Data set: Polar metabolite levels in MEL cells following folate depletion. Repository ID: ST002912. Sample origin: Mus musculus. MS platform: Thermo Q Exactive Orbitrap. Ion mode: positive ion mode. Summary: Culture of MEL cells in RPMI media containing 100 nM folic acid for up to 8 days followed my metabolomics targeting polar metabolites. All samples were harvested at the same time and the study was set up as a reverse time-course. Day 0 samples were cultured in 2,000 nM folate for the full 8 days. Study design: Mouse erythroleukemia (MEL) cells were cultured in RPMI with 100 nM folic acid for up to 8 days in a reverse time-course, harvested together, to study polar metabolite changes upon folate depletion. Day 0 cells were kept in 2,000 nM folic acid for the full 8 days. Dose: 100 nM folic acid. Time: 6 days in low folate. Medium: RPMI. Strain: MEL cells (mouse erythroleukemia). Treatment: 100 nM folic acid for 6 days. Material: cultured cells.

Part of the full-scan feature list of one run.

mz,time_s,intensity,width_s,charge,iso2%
168.065,394,1.5e5,26,-,-
230.083,394,1.2e5,16,-,-
245.160,394,1.0e5,19,-,-
292.155,394,8.7e4,16,-,-
348.052,394,8.3e4,10,-,-
788.609,394,5.6e4,19,-,-
212.072,394,5.0e4,10,-,-
326.070,394,1.1e5,18,-,-
371.128,396,6.6e5,14,-,-
268.158,396,6.3e5,16,-,-
260.053,396,5.5e5,15,1,-
144.065,396,4.6e5,26,-,-
293.151,396,3.7e5,14,1,9
310.197,396,1.6e5,17,-,-
370.132,396,1.6e5,16,-,-
465.169,396,8.0e4,10,1,95
365.172,396,5.9e4,16,1,-
343.097,396,5.8e4,14,-,-
266.159,396,5.8e4,14,-,-
378.358,396,5.3e4,6,-,-
138.055,397,5.4e5,22,-,-
126.055,397,2.0e5,25,-,-
248.094,397,1.5e5,22,-,-
141.066,397,6.4e4,17,-,-
238.180,397,5.5e4,10,-,-
146.045,397,4.9e4,40,-,-
187.079,398,1.8e5,17,-,-
262.068,398,1.6e5,16,-,-
245.082,398,1.5e5,19,-,-
250.109,398,1.2e5,19,-,-
372.131,398,8.4e4,16,-,-
269.159,398,8.2e4,14,-,-
98.096,398,7.4e4,45,-,-
250.051,398,5.3e4,20,-,-
159.076,400,5.9e4,17,-,-
328.086,401,1.2e5,13,-,-
417.040,403,9.6e4,51,-,-
257.153,403,5.8e4,15,-,-
169.134,403,5.1e4,12,-,-
150.112,404,9.7e4,69,-,-
570.457,404,6.0e4,20,-,-
269.170,404,6.0e4,10,-,-
200.128,404,5.3e4,31,-,-
118.123,406,1.0e5,26,-,-
226.117,406,6.8e4,13,-,-
373.144,406,6.3e4,19,-,-
146.117,406,5.7e4,15,-,-
255.008,406,5.1e4,50,-,-
90.091,407,2.7e5,17,-,-
166.107,407,2.2e5,17,-,-
164.067,409,7.1e4,43,-,-
178.123,410,2.6e5,26,1,-
190.012,410,2.4e5,16,-,-
197.114,410,2.0e5,15,-,-
153.060,410,1.9e5,16,-,-
238.180,410,5.7e4,22,-,-
167.081,410,5.6e4,26,-,-
155.107,412,5.6e4,42,-,-
762.589,412,5.2e4,13,-,-
240.156,413,1.1e5,15,-,-
245.222,413,8.5e4,72,-,-
153.054,414,7.8e4,12,-,-
339.180,414,7.2e4,79,-,-
203.139,416,2.6e5,19,-,-
429.245,416,1.1e5,21,-,-
129.102,420,7.6e4,31,-,-
237.108,422,6.5e5,54,1,-
89.107,422,6.4e5,53,-,-
141.139,422,6.1e5,357,-,-
156.150,422,4.1e5,156,1,-
87.092,422,2.6e5,210,-,-
168.077,422,2.3e5,17,-,-
214.634,422,2.2e5,5,-,-
286.661,422,2.0e5,4,2,-
98.975,422,1.7e5,33,-,-
177.088,422,1.4e5,15,-,-
128.953,422,1.2e5,31,-,-
117.139,422,1.2e5,55,-,-
145.170,422,9.3e4,56,-,-
157.170,422,9.0e4,41,-,-
203.183,422,5.7e4,24,-,-
161.165,422,5.6e4,24,-,-
227.102,422,5.0e4,8,-,-
125.025,424,1.3e5,33,-,-
149.013,424,1.2e5,60,-,-
166.054,424,1.0e5,25,-,-
246.074,424,9.1e4,22,-,-
144.927,424,5.3e4,20,-,-
257.074,424,5.1e4,17,-,-
169.170,424,4.9e4,30,-,-
125.028,424,4.9e4,17,-,-
142.035,426,4.5e5,35,1,14
204.995,426,1.1e5,26,-,-
158.012,426,1.1e5,30,-,-
198.087,426,6.1e4,12,-,-
222.055,426,5.5e4,26,-,-
245.233,429,1.4e5,32,-,-
264.155,429,1.4e5,12,-,-
206.077,429,1.2e5,26,-,-
129.139,429,1.2e5,36,-,-
